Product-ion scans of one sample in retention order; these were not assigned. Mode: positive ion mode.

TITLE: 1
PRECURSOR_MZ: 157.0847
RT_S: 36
       m/z     I(rel)
---------------------
   157.086       1000
   125.001        127
   134.026        104
   132.977         78
   135.021         78
   125.038         74
   124.049         71
   125.889         69
    99.044         67
   151.022         67
   112.977         60
    98.976         53
   114.968         53
   128.949         51
   116.973         48
   121.100         46
   125.854         41

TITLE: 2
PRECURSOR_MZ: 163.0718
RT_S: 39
       m/z     I(rel)
---------------------
   105.036       1000
    91.057        213
   113.962        152
   147.070        142
   135.988        128
   127.111        123
   139.984        123
   106.847         85

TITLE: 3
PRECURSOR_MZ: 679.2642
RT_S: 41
       m/z     I(rel)
---------------------
   365.134       1000
   337.101        433
   366.135        231
   338.107        118
   367.142         48
   547.141         48
   487.590         42

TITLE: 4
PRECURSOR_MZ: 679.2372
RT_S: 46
       m/z     I(rel)
---------------------
   365.136       1000
   337.104        361
   366.142        165
   338.113         94
   365.066         56
   367.136         44

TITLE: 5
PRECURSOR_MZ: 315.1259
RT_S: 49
       m/z     I(rel)
---------------------
   149.060       1000
   150.064        132
   105.032        101

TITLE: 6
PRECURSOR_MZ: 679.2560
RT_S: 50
       m/z     I(rel)
---------------------
   365.137       1000
   337.101        493
   366.143        211
   338.111        148
   337.069         63
   366.076         41

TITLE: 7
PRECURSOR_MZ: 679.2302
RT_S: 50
       m/z     I(rel)
---------------------
   365.136       1000
   337.105        388
   366.141        202
   338.106         41

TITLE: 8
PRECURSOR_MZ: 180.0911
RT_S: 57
       m/z     I(rel)
---------------------
   180.092       1000
   171.085        596
   143.107        205
   166.057        136
   109.040        120
   123.063        101
   169.020        101
   175.048        101
    98.986         88
   144.063         82
   162.071         79
   169.050         66

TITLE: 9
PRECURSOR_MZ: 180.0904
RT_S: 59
       m/z     I(rel)
---------------------
   171.088       1000
   180.093        667
    98.986        111
   157.974         88
    85.049         83
   114.045         78
   151.028         71
   151.070         71
   170.943         68
   143.112         63
   105.028         53
   172.089         50
   125.095         48
   157.950         45

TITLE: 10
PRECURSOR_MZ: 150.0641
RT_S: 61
       m/z     I(rel)
---------------------
   105.033       1000
   150.060        398
   106.037        135
   114.023        116
   118.047        107
   128.019         89
   105.121         76
   104.970         61
   122.019         55
   133.010         55
    95.049         49

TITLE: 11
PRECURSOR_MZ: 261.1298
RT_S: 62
       m/z     I(rel)
---------------------
   261.130       1000
   143.107        315
   243.036        126
   227.984        104
   201.036         90
    85.062         68
   181.054         61
   196.886         61
   199.062         59
   170.978         52
   226.007         50

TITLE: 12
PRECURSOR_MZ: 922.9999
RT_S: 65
       m/z     I(rel)
---------------------
   923.010       1000
   789.994        596
   677.974        381
   565.964        188
   247.934        163
   453.954        106
   321.930         98
   433.947         92
   679.976         87
   245.936         83
   790.992         80
   299.929         72
   229.925         70
   657.963         70
   451.945         65
   319.929         63
   563.966         59
   339.946         58

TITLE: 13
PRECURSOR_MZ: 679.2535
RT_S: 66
       m/z     I(rel)
---------------------
   365.135       1000
   337.104        427
   366.141        166
   338.112        114
   366.109         74

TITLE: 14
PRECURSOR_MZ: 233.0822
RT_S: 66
       m/z     I(rel)
---------------------
   233.079       1000
   197.010         80
   198.022         47
   210.072         44
    95.048         40
   181.033         40
   207.050         40
   105.032         38
   137.063         38
   208.946         38
   208.979         37
   215.016         34
   218.076         34
   221.877         32
   158.074         31
   178.996         28
   204.016         27
   159.990         24

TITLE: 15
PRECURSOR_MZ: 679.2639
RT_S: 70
       m/z     I(rel)
---------------------
   365.136       1000
   337.104        500
   338.110        174
   366.136        134
   514.959         56
   167.963         53
   514.890         46

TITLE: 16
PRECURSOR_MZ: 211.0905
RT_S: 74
       m/z     I(rel)
---------------------
   149.060       1000
   105.034        778
   200.050        156
   150.057        135
   192.939         93
   135.114         84
   153.054         75
   186.927         75
   208.018         72
   134.105         69
   149.092         66
   179.003         66
   106.975         60
   168.953         54

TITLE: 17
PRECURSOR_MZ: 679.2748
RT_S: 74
       m/z     I(rel)
---------------------
   365.138       1000
   337.106        630
   366.143        352
   338.110        188
   365.076         62
   565.164         48
   337.045         46
   592.872         46
   491.476         45
   663.386         40

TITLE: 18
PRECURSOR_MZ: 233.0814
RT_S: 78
       m/z     I(rel)
---------------------
   233.078       1000
   215.025        146
    76.002        114
   105.033        109
   181.031         68
   169.024         58
   209.198         51
   226.947         43
    74.914         38
   163.072         38
   212.951         36
   161.996         34
   217.165         34

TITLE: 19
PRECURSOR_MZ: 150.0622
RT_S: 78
       m/z     I(rel)
---------------------
   150.062       1000
   105.034        773
    91.058        153
   140.032         88

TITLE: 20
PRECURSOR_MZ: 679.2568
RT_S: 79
       m/z     I(rel)
---------------------
   365.135       1000
   337.105        476
   366.139        248
   338.104        125
   365.098         61
   352.865         56
   520.587         54
   197.015         48
   354.895         46
   609.030         44
   369.920         41
   508.937         41

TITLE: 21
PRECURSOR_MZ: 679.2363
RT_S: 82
       m/z     I(rel)
---------------------
   365.135       1000
   337.105        595
   366.142        168
   338.112         57
   367.136         45

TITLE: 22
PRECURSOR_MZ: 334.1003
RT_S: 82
       m/z     I(rel)
---------------------
   149.060       1000
   150.063        178
   105.036        116
   197.012        100
   285.934         77
   161.912         45
    86.065         42
   317.164         41

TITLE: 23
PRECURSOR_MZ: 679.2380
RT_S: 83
       m/z     I(rel)
---------------------
   365.137       1000
   337.105        510
   366.141        406
   338.107        124
   367.145        108
   365.027         65
    92.117         51
   589.651         51
   339.130         47
   336.289         44

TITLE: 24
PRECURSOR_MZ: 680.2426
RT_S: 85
       m/z     I(rel)
---------------------
   365.138       1000
   337.103        612
   366.145        411
   367.136        104
   337.042         89
   338.115         75
   484.174         52
   328.184         49
   335.095         48
   410.900         46
   516.754         46
   582.744         46
   168.832         42
   602.512         42
   645.213         40

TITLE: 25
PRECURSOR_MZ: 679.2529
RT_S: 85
       m/z     I(rel)
---------------------
   365.136       1000
   337.106        575
   366.137        245
   338.108         97
   337.071         68
   105.037         44
   554.916         42

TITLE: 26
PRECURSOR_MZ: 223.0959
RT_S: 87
       m/z     I(rel)
---------------------
   223.094       1000
   199.988        110
   163.072         94
    84.959         84
   138.928         84
   198.957         84
   124.936         81
   207.137         81
   152.956         73
   159.942         71
   180.948         71
   205.169         68
   153.021         65
   157.976         65
   183.050         60
   197.010         60
    81.071         58
   194.059         55

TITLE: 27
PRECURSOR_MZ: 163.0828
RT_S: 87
       m/z     I(rel)
---------------------
   105.034       1000
   151.035        313
    95.008        273
   117.110        202

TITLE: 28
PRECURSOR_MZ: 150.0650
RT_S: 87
       m/z     I(rel)
---------------------
   105.035       1000
   150.063        459
   122.021        306
   132.001        142
   116.002        131
   134.956        126
   130.991        115
   132.997         98
   133.930         98
   106.035         93
   121.061         93
   139.052         87

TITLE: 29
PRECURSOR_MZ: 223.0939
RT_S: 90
       m/z     I(rel)
---------------------
   223.092       1000
   105.032        169
   205.082        133
   187.117        114
    95.085         99
   111.010         99
   159.971         75
   176.978         60
   181.052         60
   195.963         60
   145.069         57
   140.895         54
   154.991         54
   161.064         51
   190.926         48

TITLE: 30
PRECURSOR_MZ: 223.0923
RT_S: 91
       m/z     I(rel)
---------------------
   223.094       1000
   205.125         81
   219.034         79
   105.028         72
   198.137         66
   160.990         56
   106.040         54
   196.990         54
   159.968         52
   174.945         50
   207.138         50
   148.885         48
   119.049         46
   169.996         46
   162.932         43
   198.930         43
   206.121         43
   107.033         39

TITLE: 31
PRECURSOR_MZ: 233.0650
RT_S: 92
       m/z     I(rel)
---------------------
   105.035       1000
   215.025        574
   175.025        511
   176.992        511
   155.025        489
   209.984        468
   188.923        426
   189.033        426
   146.986        383

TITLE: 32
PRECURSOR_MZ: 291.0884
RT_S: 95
       m/z     I(rel)
---------------------
   139.040       1000
   291.088        449
   140.042        229
   147.047        220
   123.045        214
   165.056        208
   207.067        141
   117.069        104
   146.997        104
   249.079         80
   251.977         76
   166.057         73
   225.069         73
   273.072         70
   282.967         70
   137.058         67
   182.055         67
   234.028         67

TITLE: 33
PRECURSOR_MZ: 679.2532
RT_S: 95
       m/z     I(rel)
---------------------
   365.137       1000
   337.106        531
   366.140        343
   338.105        123
   366.101         46
   475.059         42
   583.958         42
   251.084         41

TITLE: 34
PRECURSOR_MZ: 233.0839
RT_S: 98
       m/z     I(rel)
---------------------
   233.081       1000
   209.067        218
   215.024        126
   105.034        106
   123.121         97
   218.068         97
   185.056         78
   192.914         71
   160.993         62
   188.032         60
   216.028         60
   132.960         57
   217.969         57
   166.059         53
   208.979         53
   212.133         53
   209.953         44

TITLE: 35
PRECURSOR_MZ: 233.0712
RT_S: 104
       m/z     I(rel)
---------------------
   215.018       1000
   209.065        912
   105.034        787
   179.000        688
   172.026        487
   197.012        487
   190.959        475
   159.065        400
   218.058        400
   155.046        387
   201.934        387
   207.033        375
   154.943        338
   167.997        325
    98.986        275
   114.093        225
   109.065        212

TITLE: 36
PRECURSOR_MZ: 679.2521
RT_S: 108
       m/z     I(rel)
---------------------
   365.136       1000
   337.108        588
   366.141        321

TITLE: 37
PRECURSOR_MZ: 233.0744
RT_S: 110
       m/z     I(rel)
---------------------
   233.078       1000
   105.035        147
   209.065        111
   147.041         57
   215.023         45
   217.990         37
   185.017         32
    95.088         31
   197.021         26
   135.092         22
   179.002         22
   182.973         20
   227.960         20
   223.088         19
   106.047         18
   170.948         18

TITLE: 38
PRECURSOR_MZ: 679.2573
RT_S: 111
       m/z     I(rel)
---------------------
   365.136       1000
   337.104        630
   366.135        196
   338.110        121
   367.144         94
   449.996         43

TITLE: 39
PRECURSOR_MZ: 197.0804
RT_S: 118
       m/z     I(rel)
---------------------
   151.040       1000
   197.078        789
   179.068        276
   125.061        175
   152.041        141
   181.086        135
   189.011        110
   110.039        107
   179.000         95
   186.021         92
   142.062         86
    93.035         83
   150.957         80
   147.037         77
   108.020         68
   130.965         68
   154.945         68
   166.030         68

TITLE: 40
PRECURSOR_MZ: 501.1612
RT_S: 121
       m/z     I(rel)
---------------------
   501.162       1000
   498.149        124
   421.166         95
   306.085         89
   317.091         85
   269.920         70
   185.043         68
   401.943         68
   261.925         64
   499.203         64
   442.532         62
   184.032         60
   296.997         60
   137.061         58
   442.414         56
   345.060         54
   291.145         52
   400.977         52

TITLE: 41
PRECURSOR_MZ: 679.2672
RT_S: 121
       m/z     I(rel)
---------------------
   365.137       1000
   337.108        264
   366.139        128
   338.105         58

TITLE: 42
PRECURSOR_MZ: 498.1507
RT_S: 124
       m/z     I(rel)
---------------------
   185.080       1000
   498.148        645
   227.089        355
   186.085        215
   115.040        199
   299.115        195
   274.078        180
   281.098        180
   167.065        160
   221.079        148
   149.061        137
   353.056        137
   317.081        133
   145.053        129
   253.125        129
   170.160        125
   180.986        125
   277.058        125

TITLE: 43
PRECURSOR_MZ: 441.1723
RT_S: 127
       m/z     I(rel)
---------------------
   441.173       1000
   233.077         89
   184.002         80
   202.035         75
   219.108         75
   353.093         75
   173.015         66
   383.883         61
   133.966         59
   228.907         59
   286.981         59
   204.029         56
   386.113         56
   387.116         56
   149.061         54
   267.029         54
   291.068         54
   339.804         54

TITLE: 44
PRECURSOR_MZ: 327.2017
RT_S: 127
       m/z     I(rel)
---------------------
   327.198       1000
   133.088        749
   177.115        577
    89.060        264
   295.101        182
   134.089        150
   325.127        127
   285.722        111
   269.044         91
   214.014         88
   287.290         88
   193.077         81
   221.131         81
   325.080         81
    85.103         75
   203.982         72
   277.962         72
   181.106         68

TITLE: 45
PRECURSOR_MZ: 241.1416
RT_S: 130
       m/z     I(rel)
---------------------
   241.143       1000
   164.080         85
   154.058         75
   230.024         75
   223.108         65
   164.153         61
    99.029         53
   105.033         53
   153.095         53
   235.041         53
   146.061         49
   188.922         49
   211.945         49
   213.057         45
   225.164         45
   238.066         39
   170.994         37
   121.091         35

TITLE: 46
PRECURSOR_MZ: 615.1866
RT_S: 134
       m/z     I(rel)
---------------------
   337.106       1000
   338.103        273
   301.070        154
   365.133         71
   389.120         71
   305.095         65
   411.198         65
   395.966         60
   495.913         60
   358.029         58
   489.019         58
   260.103         56
   267.057         56
   412.007         56
   558.960         56
   303.132         54
   449.124         53
   429.512         51

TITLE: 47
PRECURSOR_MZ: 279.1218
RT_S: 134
       m/z     I(rel)
---------------------
   204.043       1000
   124.088        755
   156.011        691
   213.115        247
   157.014        204
   108.044        144
   196.089        137
   186.037        134
   218.040        115
   205.047        103
    92.051         98
   125.069         98
    80.035         84
   132.083         79
   205.029         79
   124.063         74
   250.064         74
   157.052         72

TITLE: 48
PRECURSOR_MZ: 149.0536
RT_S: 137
       m/z     I(rel)
---------------------
   105.034       1000
    77.039         96
   101.019         91
   130.009         88
    95.048         82
   145.010         67
   106.041         53

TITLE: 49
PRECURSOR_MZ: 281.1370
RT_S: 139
       m/z     I(rel)
---------------------
   281.133       1000
   277.091        112
   105.033        102
   271.107         91
   265.142         82
   207.069         75
   201.049         73
   234.916         73
   151.147         68
   184.114         68
   264.238         68
   271.079         68
   240.904         66
   239.123         61
   241.030         61
   279.123         59
   110.973         57
   114.066         57

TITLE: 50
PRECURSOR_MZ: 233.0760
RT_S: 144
       m/z     I(rel)
---------------------
   233.078       1000
   215.024        178
   105.031        132
   209.068        112
   150.063         66
   209.981         64
   212.976         56
   214.994         50
   168.066         48
   159.116         46
   183.096         42
   215.162         38
   163.074         36
   227.068         34
   197.082         32

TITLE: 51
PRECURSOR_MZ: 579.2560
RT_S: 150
       m/z     I(rel)
---------------------
   337.102       1000
   265.140        707
   338.111        463
   207.099        217
   267.157        173
   365.130        148
   266.143        123
   577.172         84
   449.715         71
   163.074         67
   178.019         65
   359.344         61
   282.059         60
   366.111         60
   263.119         58
   294.097         58
   235.034         56
   336.232         56

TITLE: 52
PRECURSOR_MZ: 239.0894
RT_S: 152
       m/z     I(rel)
---------------------
   239.089       1000
   235.101        115
   163.073         98
    97.066         83
   207.060         80
   193.132         78
   193.041         75
   122.077         73
   213.979         73
   223.044         73
   175.890         70
   105.032         68
   117.090         63
   130.019         63
   167.037         60
   165.091         58
   204.950         55
   211.057         55

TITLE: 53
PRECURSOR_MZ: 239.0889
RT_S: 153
       m/z     I(rel)
---------------------
   239.088       1000
   163.075        144
   235.087         55
   146.067         52
   216.881         51
    95.047         46
    97.030         37
   163.051         35
   210.022         34
   222.007         28
   149.097         25
   204.102         25

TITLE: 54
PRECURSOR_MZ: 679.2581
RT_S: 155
       m/z     I(rel)
---------------------
   365.137       1000
   337.104        551
   366.138        324
   338.104        135
   367.145         58
   403.122         56
   339.112         42
   295.162         41
   405.719         40
   587.642         40

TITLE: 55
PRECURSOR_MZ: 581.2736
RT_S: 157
       m/z     I(rel)
---------------------
   337.105       1000
   338.111        361
   267.154        225
   365.136         96
    87.043         85
   266.146         85
   550.686         80
   474.203         76
   265.138         71
   403.731         71
   242.993         60
   531.189         58
   387.149         57
   425.982         55
   482.038         55
   579.204         53
   340.155         51
   414.456         51

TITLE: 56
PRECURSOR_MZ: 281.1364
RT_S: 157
       m/z     I(rel)
---------------------
   281.136       1000
   105.027        107
   181.051        107
   233.219        101
   266.144         91
   175.074         77
    87.043         71
   112.076         71
   152.991         67
   199.104         65
   263.089         60
   259.017         56
   211.096         54
   217.080         54
   279.118         54
   212.000         52
   251.137         52
   252.025         50

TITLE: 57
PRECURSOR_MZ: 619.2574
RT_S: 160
       m/z     I(rel)
---------------------
   619.252       1000
   337.101        328
   311.143        256
   349.108        215
   329.017        131
   468.054        105
   239.113         99
   437.973         96
   596.847         96
   339.109         93
   323.143         90
   407.139         90
   305.142         87
   345.105         84
   469.085         84
   293.142         81
   441.978         81
   418.076         78

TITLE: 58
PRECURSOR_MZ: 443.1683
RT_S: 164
       m/z     I(rel)
---------------------
   443.171       1000
   441.214        170
   149.057        145
   315.067        119
   287.168        108
   317.179        108
   139.159         99
   209.092         94
   105.033         91
   123.082         91
   435.876         88
   200.016         85
   225.008         85
   323.129         82
   233.075         79
   369.075         79
   439.886         79
   100.110         76

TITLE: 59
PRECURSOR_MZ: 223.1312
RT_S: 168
       m/z     I(rel)
---------------------
   223.133       1000
   215.023        156
   194.957        124
   207.142         94
   204.137         85
   196.080         79
   198.966         79
    85.064         74
   157.055         74
   189.096         74
   136.930         71
   159.053         71
    85.028         65
   181.010         62
   121.091         59
   162.031         59
    81.978         56
   122.103         53

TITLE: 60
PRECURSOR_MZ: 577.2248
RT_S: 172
       m/z     I(rel)
---------------------
   337.107       1000
   365.137        898
   267.157        753
   577.232        558
   338.110        230
   366.135        218
   350.168        151
   305.043        137
   305.180        128
   225.150        119
   492.106        116
   263.148        113
   555.792        110
   575.186        110
   264.124         99
   338.015         99
   462.036         99
   516.438         99

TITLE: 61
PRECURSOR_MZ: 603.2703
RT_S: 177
       m/z     I(rel)
---------------------
   415.163       1000
   263.081        590
   245.070        433
   416.171        206
   227.059        179
   433.174        158
   365.130         90
   417.169         84
   209.051         69
   289.101         68
   183.035         54
   414.192         51
   337.102         49
   585.169         47
   315.089         45
   281.094         43
   229.057         41
   247.071         41

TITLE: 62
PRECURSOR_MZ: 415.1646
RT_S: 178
       m/z     I(rel)
---------------------
   263.080       1000
   415.161        946
   245.069        296
   227.062        253
   215.018        164
   233.078        135
   109.064        105
   413.251         99
   238.043         87
   205.078         85
   249.107         85
   383.128         83
   324.177         81
   262.018         76
   321.127         76
   173.007         74
   413.123         74
   195.983         72

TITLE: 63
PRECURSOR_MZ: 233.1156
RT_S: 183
       m/z     I(rel)
---------------------
   233.117       1000
   105.032        159
   218.071        130
   191.066        122
   197.014         82
   217.103         78
   196.114         68
   210.929         66
   159.820         64
   218.095         64
    96.052         62
   200.065         62
   201.098         58
   215.019         58
   155.105         54
   201.079         54
   220.098         52
   221.072         52

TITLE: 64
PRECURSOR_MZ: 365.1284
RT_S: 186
       m/z     I(rel)
---------------------
   215.022       1000
   280.868        718
   314.092        718
   248.139        696
   342.896        674
   255.008        652
   252.075        609
   313.047        587
   197.118        565
   243.111        565
   167.076        522
   189.009        522
   222.159        522
   347.188        522
   249.114        500
   341.132        500
   169.086        478
   173.126        478

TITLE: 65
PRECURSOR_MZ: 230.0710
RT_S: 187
       m/z     I(rel)
---------------------
   230.071       1000
   215.023        422
   105.033        407
   197.012        245
   149.060        208
   150.063        119
   179.003        115
   163.028         87
   181.036         66
   106.039         56
   160.991         54
   225.064         51
   207.058         46
   212.104         36
   216.029         35
   137.015         19
   198.016         18

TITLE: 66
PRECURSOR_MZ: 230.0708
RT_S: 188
       m/z     I(rel)
---------------------
   230.072       1000
   105.033        502
   197.012        417
   215.023        250
   106.037        167
   150.060        165
   149.059        125
   225.065        103
   179.001         91
   181.039         75
   163.028         74
   160.996         52
    95.083         48
   212.092         42
   210.095         41
   109.069         40
   119.001         36
   145.019         32

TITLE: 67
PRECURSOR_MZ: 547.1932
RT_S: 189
       m/z     I(rel)
---------------------
   337.105       1000
   338.108        158
   233.078        117

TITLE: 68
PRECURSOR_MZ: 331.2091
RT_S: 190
       m/z     I(rel)
---------------------
   149.059       1000
   331.209        899
   150.061         74
   105.032         73
   329.190         66

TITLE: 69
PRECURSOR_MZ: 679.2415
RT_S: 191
       m/z     I(rel)
---------------------
   365.134       1000
   337.104        591
   366.141        267
   367.141        111
   338.109        108
   365.190         68
   181.050         54
   467.031         53
    77.040         47
   339.122         43
   165.051         42
   455.061         42
   441.107         41

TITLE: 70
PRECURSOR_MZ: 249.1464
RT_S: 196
       m/z     I(rel)
---------------------
   207.061       1000
   129.095        973
   117.094        946
   215.026        919
   187.097        838
   244.072        838
   116.061        784
   192.069        784
   174.046        757
   170.058        730
   229.081        703
   191.062        676
   192.908        676
   184.034        622
   247.101        622
   158.903        568
   154.946        541
   126.056        486

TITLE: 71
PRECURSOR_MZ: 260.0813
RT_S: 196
       m/z     I(rel)
---------------------
   195.051       1000
   232.080        940
   143.109        840
   105.032        820
   243.178        740
   239.085        640
   235.010        620
   149.009        600
   155.022        560
   177.097        560
   209.071        540
   131.025        520
   196.986        500
   149.055        480
   213.054        480
   117.089        440
   135.085        440
   174.973        440

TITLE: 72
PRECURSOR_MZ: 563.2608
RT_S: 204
       m/z     I(rel)
---------------------
   337.106       1000
   338.107        179
   249.147        165
   250.148         88
   265.102         64
   243.115         61
    89.062         55
   339.109         55
   543.201         55
   389.091         54
   523.949         54
   149.059         53
   347.092         49
   300.955         47
   554.640         47
   337.021         45
   221.058         43
   383.004         43

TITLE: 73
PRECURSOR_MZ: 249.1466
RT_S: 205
       m/z     I(rel)
---------------------
   249.147       1000
   173.012         95
   175.034         69
   197.014         69
   124.984         67
   231.150         65
   215.020         61
   161.013         55
   117.069         51
   195.044         51
   237.035         48
   121.099         44
   179.037         44
   141.087         42
   221.077         42
   105.034         38
   135.066         38

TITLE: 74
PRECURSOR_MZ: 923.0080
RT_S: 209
       m/z     I(rel)
---------------------
   923.011       1000
   789.984        483
   677.977        342
   247.932        212
   565.960        181
   321.928        148
   790.985         97
   563.959         82
   453.949         78
   657.966         78
   245.938         78
   433.945         74
   451.952         73
   319.928         72
   259.931         69
   229.921         65
   175.989         56
   317.942         56

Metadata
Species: Homo sapiens
MS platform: maXis
Sample: material: feces
Title: Danone fermentation study
Keywords: fecal, fermentation, fermented foods
